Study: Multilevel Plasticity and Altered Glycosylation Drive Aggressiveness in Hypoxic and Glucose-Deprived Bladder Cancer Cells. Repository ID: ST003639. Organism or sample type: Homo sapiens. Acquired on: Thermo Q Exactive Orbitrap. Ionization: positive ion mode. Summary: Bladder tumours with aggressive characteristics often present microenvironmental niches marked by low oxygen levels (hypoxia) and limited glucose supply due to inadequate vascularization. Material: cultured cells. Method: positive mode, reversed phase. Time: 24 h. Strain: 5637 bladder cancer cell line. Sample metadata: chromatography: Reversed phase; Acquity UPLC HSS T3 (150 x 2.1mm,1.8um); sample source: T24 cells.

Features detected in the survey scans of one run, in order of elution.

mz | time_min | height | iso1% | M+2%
136.038 | 9.25 | 7.7e4 | - | -
90.092 | 9.25 | 7.2e4 | - | -
124.076 | 9.25 | 5.3e4 | - | -
135.980 | 9.28 | 1.3e5 | - | -
148.976 | 9.28 | 1.1e5 | - | -
149.132 | 9.28 | 5.7e4 | - | -
331.002 | 9.28 | 5.7e4 | - | -
247.206 | 9.28 | 5.6e4 | - | -
590.565 | 9.28 | 4.3e4 | - | -
190.122 | 9.28 | 4.0e4 | - | -
157.083 | 9.30 | 7.1e4 | - | -
138.091 | 9.30 | 6.5e4 | - | -
157.105 | 9.30 | 5.8e4 | - | -
291.232 | 9.32 | 1.1e5 | - | -
110.060 | 9.32 | 5.7e4 | - | -
114.059 | 9.32 | 4.0e4 | - | -
136.031 | 9.34 | 6.7e4 | - | -
136.012 | 9.34 | 4.7e4 | - | -
537.523 | 9.34 | 4.0e4 | - | -
145.122 | 9.34 | 3.9e4 | - | -
322.274 | 9.37 | 1.2e5 | - | -
305.247 | 9.37 | 9.4e4 | - | -
87.045 | 9.37 | 4.7e4 | - | -
167.143 | 9.37 | 4.4e4 | - | -
468.456 | 9.37 | 4.4e4 | - | -
181.159 | 9.37 | 3.6e4 | - | -
329.211 | 9.39 | 6.7e4 | - | -
755.537 | 9.39 | 6.1e4 | - | -
724.525 | 9.39 | 5.2e4 | - | -
466.441 | 9.39 | 4.2e4 | - | -
81.053 | 9.41 | 4.2e4 | - | -
364.269 | 9.43 | 4.6e4 | - | -
485.491 | 9.43 | 3.8e4 | - | -
706.591 | 9.46 | 4.0e4 | - | -
172.115 | 9.48 | 2.0e5 | - | -
383.070 | 9.48 | 1.3e5 | - | -
675.542 | 9.48 | 9.8e4 | - | -
83.086 | 9.48 | 4.7e4 | - | -
130.044 | 9.48 | 3.8e4 | - | -
702.534 | 9.48 | 3.8e4 | - | -
596.542 | 9.48 | 3.8e4 | - | -
425.214 | 9.50 | 2.3e5 | - | -
466.329 | 9.50 | 1.9e5 | - | -
754.534 | 9.50 | 1.1e5 | - | -
281.247 | 9.50 | 5.0e4 | - | -
768.550 | 9.50 | 4.4e4 | - | -
293.247 | 9.55 | 2.9e5 | - | -
527.434 | 9.55 | 5.0e4 | - | -
588.550 | 9.55 | 3.9e4 | - | -
114.124 | 9.55 | 3.9e4 | - | -
798.538 | 9.55 | 3.9e4 | - | -
171.138 | 9.57 | 1.9e5 | - | -
289.237 | 9.57 | 1.6e5 | - | -
336.326 | 9.57 | 1.6e5 | - | -
658.508 | 9.57 | 6.1e4 | - | -
535.508 | 9.57 | 4.4e4 | - | -
507.272 | 9.59 | 3.2e5 | - | -
530.347 | 9.59 | 2.2e5 | - | -
556.441 | 9.59 | 1.1e5 | - | -
614.482 | 9.59 | 8.1e4 | - | -
676.545 | 9.59 | 4.2e4 | - | -
81.054 | 9.59 | 4.1e4 | - | -
557.474 | 9.59 | 3.9e4 | - | -
174.120 | 9.59 | 3.7e4 | - | -
512.415 | 9.61 | 1.2e5 | - | -
570.457 | 9.61 | 1.2e5 | 38 | -
526.431 | 9.64 | 1.7e5 | - | -
199.169 | 9.66 | 2.6e5 | - | -
111.117 | 9.66 | 2.0e5 | - | -
468.389 | 9.66 | 1.5e5 | - | -
304.248 | 9.66 | 1.3e5 | - | -
287.221 | 9.66 | 1.1e5 | - | -
289.274 | 9.66 | 1.1e5 | - | -
177.102 | 9.66 | 6.3e4 | - | -
832.582 | 9.66 | 4.2e4 | - | -
424.363 | 9.68 | 1.8e5 | - | -
176.135 | 9.68 | 5.6e4 | - | -
207.159 | 9.68 | 4.4e4 | - | -
292.284 | 9.71 | 3.3e5 | - | -
336.311 | 9.71 | 2.9e5 | 17 | -
319.284 | 9.71 | 2.3e5 | - | -
380.337 | 9.71 | 2.1e5 | - | -
297.240 | 9.71 | 2.1e5 | - | -
438.379 | 9.71 | 2.0e5 | 27 | -
482.405 | 9.71 | 2.0e5 | 25 | -
363.310 | 9.71 | 7.2e4 | - | -
306.300 | 9.71 | 6.7e4 | - | -
170.118 | 9.71 | 4.7e4 | - | -
311.256 | 9.71 | 4.1e4 | - | -
85.077 | 9.71 | 3.4e4 | - | -
350.326 | 9.73 | 1.6e5 | - | -
195.102 | 9.73 | 4.2e4 | - | -
174.135 | 9.73 | 3.9e4 | - | -
394.353 | 9.75 | 1.5e5 | - | -
149.073 | 9.75 | 6.2e4 | - | -
725.556 | 9.75 | 4.1e4 | - | -
745.592 | 9.77 | 8.0e4 | - | -
748.576 | 9.77 | 6.2e4 | - | -
377.326 | 9.77 | 5.2e4 | - | -
705.525 | 9.77 | 5.2e4 | - | -
